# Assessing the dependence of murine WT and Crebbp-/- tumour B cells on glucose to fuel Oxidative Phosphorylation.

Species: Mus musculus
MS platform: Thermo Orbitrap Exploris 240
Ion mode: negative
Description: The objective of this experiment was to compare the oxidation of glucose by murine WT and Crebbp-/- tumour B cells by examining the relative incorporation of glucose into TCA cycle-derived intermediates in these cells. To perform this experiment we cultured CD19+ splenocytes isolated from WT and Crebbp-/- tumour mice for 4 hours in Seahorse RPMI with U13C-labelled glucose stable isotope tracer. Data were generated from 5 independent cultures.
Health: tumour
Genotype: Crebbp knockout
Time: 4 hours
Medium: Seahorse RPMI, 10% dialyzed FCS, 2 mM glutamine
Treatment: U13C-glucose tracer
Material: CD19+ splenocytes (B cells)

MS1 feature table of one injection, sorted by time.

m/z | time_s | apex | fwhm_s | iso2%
247.962 | 618 | 1.0e5 | 6 | -
327.929 | 618 | 4.2e4 | 7 | -
229.952 | 618 | 4.0e4 | 4 | -
166.975 | 619 | 1.9e5 | 6 | -
244.952 | 619 | 5.4e4 | 6 | -
216.908 | 619 | 5.1e4 | 7 | -
267.953 | 620 | 3.2e5 | 7 | -
264.942 | 620 | 2.5e5 | 6 | -
313.004 | 620 | 7.1e4 | 55 | -
176.927 | 621 | 1.2e5 | 6 | -
434.853 | 621 | 6.0e4 | 36 | -
330.892 | 621 | 6.0e4 | 31 | -
97.960 | 621 | 5.1e4 | 10 | -
254.904 | 622 | 4.5e5 | 12 | -
236.893 | 622 | 9.8e4 | 10 | -
238.901 | 622 | 6.6e4 | 10 | -
232.884 | 622 | 6.5e4 | 8 | -
195.927 | 622 | 5.9e4 | 6 | -
288.987 | 622 | 5.4e4 | 12 | -
285.963 | 622 | 5.1e4 | 7 | -
525.983 | 622 | 4.8e4 | 15 | -
196.923 | 623 | 3.2e5 | 6 | -
98.956 | 623 | 3.1e5 | 10 | -
216.919 | 623 | 3.0e5 | 9 | -
308.048 | 623 | 2.6e5 | 10 | 9
252.915 | 623 | 2.6e5 | 15 | -
216.909 | 623 | 2.3e5 | 7 | -
270.925 | 623 | 2.2e5 | 25 | -
348.903 | 623 | 2.1e5 | 38 | -
272.914 | 623 | 2.0e5 | 13 | -
314.896 | 623 | 1.9e5 | 8 | -
175.937 | 623 | 8.1e4 | 13 | -
350.892 | 623 | 7.1e4 | 28 | -
428.006 | 623 | 6.7e4 | 11 | -
332.881 | 623 | 6.6e4 | 15 | -
406.025 | 623 | 6.4e4 | 11 | -
330.861 | 623 | 5.9e4 | 8 | -
98.964 | 623 | 5.8e4 | 9 | -
247.057 | 623 | 5.5e4 | 7 | -
334.870 | 623 | 4.7e4 | 11 | -
314.871 | 623 | 4.6e4 | 29 | -
336.868 | 623 | 4.3e4 | 6 | -
454.829 | 623 | 4.1e4 | 9 | -
282.953 | 623 | 4.0e4 | 10 | -
336.878 | 623 | 8.8e4 | 10 | -
196.932 | 623 | 7.2e4 | 8 | -
118.942 | 623 | 5.8e4 | 9 | -
352.843 | 623 | 3.9e4 | 7 | -
116.929 | 624 | 6.5e5 | 4 | -
196.885 | 624 | 2.8e5 | 4 | -
272.883 | 624 | 2.4e5 | 4 | -
85.030 | 625 | 5.2e5 | 6 | -
426.880 | 625 | 3.6e4 | 35 | -
81.046 | 626 | 7.3e5 | 29 | -
132.029 | 626 | 5.3e4 | 7 | -
111.009 | 627 | 3.6e5 | 8 | 6
176.019 | 627 | 1.9e5 | 7 | -
117.929 | 631 | 2.1e5 | 3 | -
602.920 | 632 | 5.2e4 | 17 | -
504.943 | 632 | 4.8e4 | 17 | -
482.961 | 633 | 5.3e5 | 19 | 14
487.978 | 633 | 4.7e5 | 19 | 7
509.947 | 633 | 6.9e4 | 23 | -
254.470 | 633 | 4.2e4 | 21 | -
442.017 | 634 | 4.0e5 | 17 | -
447.034 | 634 | 1.3e5 | 17 | -
504.931 | 634 | 7.7e4 | 21 | -
486.975 | 634 | 4.2e4 | 20 | -
509.960 | 634 | 4.1e4 | 16 | -
539.994 | 634 | 3.6e4 | 18 | -
195.906 | 635 | 5.4e5 | 4 | -
197.895 | 635 | 2.3e5 | 8 | -
350.860 | 635 | 2.0e5 | 8 | -
178.884 | 635 | 1.4e5 | 8 | -
273.883 | 635 | 1.4e5 | 4 | -
275.872 | 635 | 1.2e5 | 8 | -
295.984 | 635 | 7.8e4 | 8 | -
198.893 | 635 | 5.9e4 | 10 | -
136.962 | 636 | 8.8e4 | 181 | -
251.962 | 636 | 4.4e4 | 10 | -
607.938 | 636 | 4.4e4 | 19 | -
193.026 | 637 | 1.2e5 | 10 | -
184.986 | 637 | 4.5e4 | 40 | -
296.870 | 637 | 3.6e4 | 30 | -
314.880 | 637 | 2.5e5 | 20 | -
209.030 | 637 | 1.8e5 | 52 | -
461.160 | 637 | 4.2e4 | 29 | -
154.966 | 638 | 9.6e4 | 18 | -
149.009 | 638 | 8.6e4 | 80 | -
175.946 | 638 | 4.2e4 | 61 | -
610.090 | 638 | 4.1e4 | 8 | -
374.847 | 638 | 3.7e4 | 25 | -
78.959 | 642 | 6.1e5 | 7 | -
139.007 | 643 | 3.2e5 | 115 | -
348.912 | 643 | 7.8e4 | 58 | -
235.913 | 645 | 4.4e4 | 46 | -
331.901 | 645 | 3.7e4 | 47 | -
192.911 | 646 | 2.8e5 | 4 | -
273.883 | 646 | 2.2e5 | 5 | -
350.860 | 646 | 2.1e5 | 6 | -
196.903 | 646 | 1.0e5 | 5 | -
196.905 | 646 | 8.4e4 | 9 | -
408.879 | 647 | 4.4e4 | 35 | -
205.035 | 648 | 9.5e4 | 14 | -
324.914 | 648 | 7.5e4 | 7 | -
328.920 | 648 | 6.8e4 | 8 | -
250.942 | 648 | 5.0e4 | 8 | -
117.929 | 649 | 3.8e5 | 6 | -
326.916 | 649 | 8.1e4 | 7 | -
118.918 | 649 | 7.9e4 | 7 | -
246.936 | 649 | 5.1e4 | 8 | -
253.924 | 650 | 5.2e4 | 48 | -
248.939 | 650 | 4.8e4 | 8 | -
216.916 | 651 | 6.9e4 | 141 | -
136.950 | 651 | 5.2e4 | 155 | -
81.046 | 652 | 6.6e5 | 6 | -
254.875 | 653 | 9.0e4 | 142 | -
116.983 | 653 | 5.1e4 | 23 | -
426.889 | 653 | 3.9e4 | 31 | -
174.947 | 654 | 7.3e5 | 41 | -
78.959 | 654 | 5.8e5 | 59 | -
252.924 | 654 | 4.2e5 | 59 | -
234.914 | 654 | 3.1e5 | 62 | -
195.033 | 654 | 2.5e5 | 22 | -
312.891 | 654 | 2.1e5 | 50 | -
330.902 | 654 | 2.0e5 | 29 | -
238.910 | 654 | 1.4e5 | 134 | -
312.972 | 654 | 5.2e4 | 73 | -
294.880 | 654 | 3.6e4 | 48 | -
195.906 | 655 | 7.2e5 | 4 | -
192.911 | 655 | 2.4e5 | 4 | -
117.929 | 655 | 2.1e5 | 4 | -
350.860 | 655 | 2.0e5 | 4 | -
273.883 | 655 | 1.7e5 | 4 | -
196.903 | 655 | 9.9e4 | 4 | -
114.934 | 655 | 9.8e4 | 7 | -
194.030 | 657 | 3.1e5 | 8 | -
152.927 | 657 | 9.4e4 | 181 | -
196.929 | 657 | 7.3e4 | 130 | -
195.033 | 658 | 2.8e5 | 7 | -
193.026 | 659 | 6.2e5 | 72 | -
481.977 | 659 | 1.1e5 | 37 | -
372.971 | 659 | 5.4e4 | 27 | -
191.014 | 659 | 5.1e4 | 4 | -
194.030 | 662 | 4.0e5 | 5 | -
173.009 | 662 | 3.9e5 | 22 | 9
294.993 | 662 | 1.7e5 | 30 | -
293.997 | 662 | 4.3e4 | 28 | -
117.929 | 664 | 3.6e5 | 4 | -
192.911 | 664 | 3.4e5 | 4 | -
273.883 | 664 | 2.4e5 | 4 | -
350.860 | 664 | 2.0e5 | 6 | -
196.903 | 664 | 1.5e5 | 4 | -
196.904 | 664 | 9.8e4 | 7 | -
196.910 | 664 | 8.9e4 | 8 | -
316.889 | 664 | 6.8e4 | 6 | -
195.033 | 666 | 3.2e5 | 7 | -
81.046 | 667 | 6.6e5 | 10 | -
286.014 | 667 | 2.0e5 | 146 | -
165.058 | 667 | 8.1e4 | 16 | -
117.929 | 669 | 1.7e5 | 8 | -
114.934 | 669 | 7.3e4 | 7 | -
195.906 | 671 | 5.1e5 | 5 | -
590.064 | 671 | 8.5e4 | 8 | -
585.047 | 671 | 1.1e5 | 9 | -
147.030 | 672 | 8.4e4 | 188 | -
192.911 | 673 | 2.8e5 | 4 | -
350.860 | 673 | 2.6e5 | 5 | -
273.883 | 673 | 2.3e5 | 4 | -
196.903 | 673 | 1.2e5 | 7 | -
217.066 | 674 | 3.7e4 | 275 | -
194.030 | 675 | 3.4e5 | 10 | -
195.033 | 675 | 3.2e5 | 9 | -
111.009 | 676 | 3.8e5 | 74 | -
260.892 | 676 | 6.5e4 | 122 | -
73.030 | 677 | 4.6e5 | 30 | -
449.998 | 678 | 6.2e4 | 104 | -
81.046 | 681 | 6.4e5 | 9 | -
195.033 | 681 | 3.4e5 | 9 | -
112.012 | 681 | 4.9e4 | 62 | -
191.027 | 681 | 4.4e4 | 23 | -
166.058 | 681 | 3.6e4 | 10 | -
198.954 | 682 | 4.7e4 | 228 | -
81.046 | 684 | 6.2e5 | 7 | -
272.883 | 685 | 4.5e5 | 6 | -
117.929 | 685 | 3.0e5 | 4 | -
114.934 | 685 | 1.4e5 | 4 | -
118.918 | 685 | 1.2e5 | 4 | -
165.058 | 686 | 8.4e4 | 15 | -
194.030 | 687 | 3.1e5 | 7 | -
519.145 | 690 | 3.9e4 | 29 | -
215.056 | 691 | 4.5e4 | 182 | -
194.030 | 692 | 2.9e5 | 10 | -
521.983 | 692 | 1.3e5 | 42 | 13
158.944 | 692 | 1.1e5 | 226 | -
81.046 | 692 | 6.3e5 | 7 | -
294.868 | 692 | 4.7e4 | 113 | -
527.000 | 693 | 4.3e4 | 38 | -
350.860 | 694 | 1.2e5 | 9 | -
94.981 | 696 | 5.4e4 | 10 | -
